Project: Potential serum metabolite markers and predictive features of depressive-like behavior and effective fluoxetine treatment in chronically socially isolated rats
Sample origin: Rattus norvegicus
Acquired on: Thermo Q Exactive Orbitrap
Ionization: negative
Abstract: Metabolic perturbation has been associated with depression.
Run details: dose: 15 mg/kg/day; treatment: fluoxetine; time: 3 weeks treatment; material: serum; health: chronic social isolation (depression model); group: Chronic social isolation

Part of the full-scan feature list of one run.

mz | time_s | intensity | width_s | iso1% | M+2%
89.0483 | 1667 | 3.0e4 | 47 | - | -
256.8221 | 1667 | 2.8e4 | 97 | - | -
205.8402 | 1667 | 1.9e4 | 87 | - | -
261.8130 | 1667 | 1.8e4 | 90 | - | -
315.8333 | 1667 | 1.5e4 | 90 | - | -
240.9791 | 1667 | 1.4e4 | 30 | - | -
201.8225 | 1667 | 1.3e4 | 23 | - | -
89.0075 | 1667 | 1.1e4 | 66 | - | -
90.0104 | 1667 | 8.3e3 | 104 | - | -
232.9319 | 1667 | 8.0e3 | 54 | - | -
75.0090 | 1670 | 2.2e5 | 23 | - | -
89.0138 | 1674 | 1.3e4 | 20 | - | -
212.8852 | 1677 | 1.7e4 | 80 | - | -
207.8373 | 1677 | 1.5e4 | 87 | - | -
207.9191 | 1677 | 1.4e4 | 77 | - | -
191.9946 | 1677 | 9.0e3 | 124 | - | -
89.0428 | 1677 | 8.8e3 | 17 | - | -
170.8850 | 1677 | 7.5e3 | 110 | - | -
214.8806 | 1680 | 2.7e5 | 110 | - | -
75.0089 | 1680 | 2.0e5 | 20 | - | -
89.0474 | 1680 | 5.5e4 | 94 | - | -
241.8992 | 1680 | 3.4e4 | 67 | - | -
124.8925 | 1680 | 3.1e4 | 107 | - | -
89.0020 | 1680 | 2.5e4 | 17 | - | -
240.9110 | 1680 | 1.1e4 | 23 | - | -
118.9054 | 1684 | 1.1e5 | 30 | - | -
137.0256 | 1684 | 4.3e4 | 115 | - | -
138.0320 | 1684 | 3.9e4 | 310 | - | -
223.8399 | 1684 | 9.8e3 | 57 | - | -
257.8193 | 1687 | 3.9e5 | 100 | - | -
126.9372 | 1687 | 2.2e5 | 23 | - | -
132.8691 | 1687 | 2.1e5 | 57 | - | -
103.0412 | 1687 | 1.9e5 | 27 | - | -
259.8160 | 1687 | 1.3e5 | 97 | - | -
66.0097 | 1687 | 7.9e4 | 17 | - | -
258.8188 | 1687 | 2.6e4 | 94 | - | -
253.8269 | 1687 | 2.4e4 | 110 | - | -
260.8159 | 1687 | 1.0e4 | 53 | - | -
162.8472 | 1687 | 9.8e3 | 34 | - | -
163.9093 | 1690 | 3.0e4 | 160 | - | -
213.8898 | 1690 | 1.8e4 | 114 | - | -
142.8696 | 1697 | 1.1e4 | 110 | - | -
224.9091 | 1697 | 7.4e3 | 67 | - | -
91.0293 | 1700 | 1.4e5 | 20 | - | -
89.0346 | 1704 | 2.2e4 | 70 | - | -
89.0423 | 1704 | 9.3e3 | 24 | - | -
224.8274 | 1707 | 2.4e4 | 94 | - | -
222.8302 | 1707 | 2.1e4 | 90 | - | -
180.9005 | 1707 | 1.9e4 | 84 | - | -
160.8357 | 1707 | 8.4e3 | 30 | - | -
178.8813 | 1711 | 1.7e5 | 17 | - | -
128.9343 | 1711 | 1.4e5 | 17 | - | -
66.0098 | 1711 | 1.1e5 | 37 | - | -
201.8028 | 1711 | 9.5e4 | 98 | - | -
71.0139 | 1711 | 7.8e4 | 121 | - | -
125.8744 | 1711 | 6.2e4 | 127 | - | -
180.8798 | 1711 | 5.1e4 | 54 | - | -
193.8161 | 1711 | 4.8e4 | 94 | - | -
127.8715 | 1711 | 3.7e4 | 100 | - | -
230.9971 | 1711 | 2.1e4 | 47 | - | -
186.9152 | 1711 | 2.0e4 | 70 | - | -
139.9043 | 1711 | 9.2e3 | 90 | - | -
151.0159 | 1711 | 8.7e3 | 27 | - | -
188.9133 | 1711 | 8.2e3 | 143 | - | -
116.9085 | 1717 | 1.1e5 | 44 | - | -
323.7353 | 1717 | 8.1e3 | 70 | - | -
325.7325 | 1717 | 7.9e3 | 71 | - | -
159.8461 | 1721 | 8.0e3 | 118 | - | -
112.0054 | 1724 | 1.0e4 | 40 | - | -
243.8993 | 1727 | 4.0e4 | 121 | - | -
89.0027 | 1731 | 3.5e4 | 57 | - | -
75.0090 | 1734 | 1.7e5 | 54 | - | -
119.9483 | 1734 | 1.7e5 | 70 | - | -
103.0411 | 1737 | 1.6e5 | 40 | - | -
128.9343 | 1737 | 1.4e5 | 81 | - | -
118.9054 | 1737 | 1.1e5 | 40 | - | -
89.0352 | 1737 | 2.1e4 | 40 | - | -
245.8947 | 1737 | 1.6e4 | 114 | - | -
218.8769 | 1737 | 1.1e4 | 81 | - | -
216.8811 | 1737 | 1.0e4 | 74 | - | -
374.8794 | 1737 | 7.8e3 | 67 | - | -
89.0225 | 1741 | 1.3e5 | 54 | - | -
89.0163 | 1741 | 2.0e4 | 92 | - | -
66.0097 | 1744 | 9.1e4 | 54 | - | -
91.0293 | 1748 | 1.1e5 | 93 | - | -
89.0026 | 1748 | 3.3e4 | 51 | - | -
262.8831 | 1748 | 7.9e3 | 68 | - | -
89.0432 | 1748 | 7.4e3 | 40 | - | -
83.0255 | 1751 | 1.0e5 | 27 | - | -
89.0483 | 1751 | 2.2e4 | 20 | - | -
89.0341 | 1751 | 2.2e4 | 24 | - | -
316.9209 | 1751 | 1.1e4 | 92 | - | -
86.0002 | 1754 | 2.6e5 | 71 | - | -
129.0570 | 1754 | 1.7e5 | 72 | - | -
103.0411 | 1754 | 1.4e5 | 97 | - | -
75.0090 | 1768 | 1.4e5 | 62 | - | -
116.9299 | 1768 | 1.2e5 | 54 | - | -
83.0255 | 1768 | 9.3e4 | 20 | - | -
89.0473 | 1768 | 3.2e4 | 68 | - | -
89.0153 | 1768 | 1.9e4 | 31 | - | -
89.0465 | 1771 | 1.6e4 | 20 | - | -
89.0340 | 1775 | 2.1e4 | 31 | - | -
89.0032 | 1785 | 1.8e4 | 27 | - | -
86.0001 | 1788 | 2.2e5 | 27 | - | -
134.8959 | 1788 | 6.2e4 | 51 | - | -
89.0481 | 1788 | 1.6e4 | 17 | - | -
89.0027 | 1792 | 2.6e4 | 38 | - | -
90.0283 | 1799 | 4.3e5 | 24 | - | -
89.0345 | 1799 | 1.0e4 | 42 | - | -
115.9220 | 1806 | 7.4e4 | 72 | - | -
89.0341 | 1806 | 1.3e4 | 24 | - | -
90.0284 | 1809 | 3.7e5 | 17 | - | -
89.0475 | 1812 | 2.3e4 | 42 | - | -
152.8847 | 1812 | 9.5e3 | 171 | - | -
87.0094 | 1819 | 3.3e5 | 17 | - | -
86.0002 | 1819 | 2.4e5 | 49 | - | -
132.8692 | 1819 | 1.4e5 | 39 | - | -
116.9087 | 1819 | 1.3e5 | 14 | - | -
83.0255 | 1819 | 8.6e4 | 52 | - | -
138.0320 | 1819 | 3.2e4 | 66 | - | -
121.9453 | 1823 | 7.8e4 | 194 | - | -
150.8876 | 1823 | 1.1e4 | 150 | - | -
92.9287 | 1826 | 1.5e5 | 106 | - | -
94.9258 | 1830 | 1.1e5 | 38 | - | -
134.8962 | 1833 | 8.0e4 | 18 | - | -
83.0255 | 1837 | 9.5e4 | 28 | - | -
92.9287 | 1840 | 1.4e5 | 21 | - | -
134.8959 | 1840 | 1.0e5 | 32 | - | -
75.0090 | 1840 | 8.9e4 | 25 | - | -
66.0097 | 1840 | 8.9e4 | 77 | - | -
145.0517 | 1844 | 3.7e4 | 63 | - | -
125.9301 | 1844 | 1.9e4 | 129 | - | -
116.9087 | 1858 | 1.1e5 | 25 | - | -
129.0570 | 1858 | 8.7e4 | 49 | - | -
89.0333 | 1862 | 1.1e4 | 25 | - | -
86.0002 | 1869 | 2.4e5 | 25 | - | -
103.0411 | 1869 | 6.9e4 | 53 | - | -
145.0517 | 1869 | 3.9e4 | 85 | - | -
73.9708 | 1869 | 3.8e4 | 144 | - | -
75.0090 | 1872 | 9.2e4 | 49 | - | -
96.0100 | 1872 | 6.1e4 | 432 | - | -
94.9258 | 1876 | 9.9e4 | 21 | - | -
89.0341 | 1876 | 1.4e4 | 49 | - | -
89.0473 | 1879 | 1.7e4 | 35 | - | -
94.9259 | 1893 | 9.3e4 | 25 | - | -
83.0255 | 1897 | 9.6e4 | 21 | - | -
125.9301 | 1897 | 2.0e4 | 21 | - | -
134.8959 | 1900 | 1.3e5 | 95 | - | -
66.0097 | 1900 | 8.1e4 | 39 | - | -
138.0320 | 1900 | 3.4e4 | 102 | - | -
86.0002 | 1904 | 2.6e5 | 39 | - | -
83.0255 | 1904 | 9.5e4 | 56 | - | -
89.0335 | 1904 | 1.4e4 | 18 | - | -
129.0570 | 1914 | 8.3e4 | 49 | - | -
89.0345 | 1914 | 1.3e4 | 35 | - | -
83.0255 | 1922 | 8.4e4 | 14 | - | -
89.0224 | 1922 | 7.3e4 | 53 | - | -
89.0477 | 1922 | 2.0e4 | 35 | - | -
103.0411 | 1929 | 6.7e4 | 67 | - | -
144.9245 | 1929 | 5.8e4 | 168 | - | -
87.0094 | 1932 | 3.0e5 | 39 | - | -
92.0351 | 1932 | 1.7e5 | 71 | - | -
86.0002 | 1936 | 2.4e5 | 21 | - | -
83.0255 | 1936 | 9.2e4 | 21 | - | -
96.0099 | 1936 | 6.0e4 | 63 | - | -
115.9221 | 1939 | 1.1e5 | 25 | - | -
66.0097 | 1939 | 8.4e4 | 14 | - | -
87.0094 | 1953 | 3.0e5 | 21 | - | -
125.9301 | 1957 | 2.0e4 | 25 | - | -
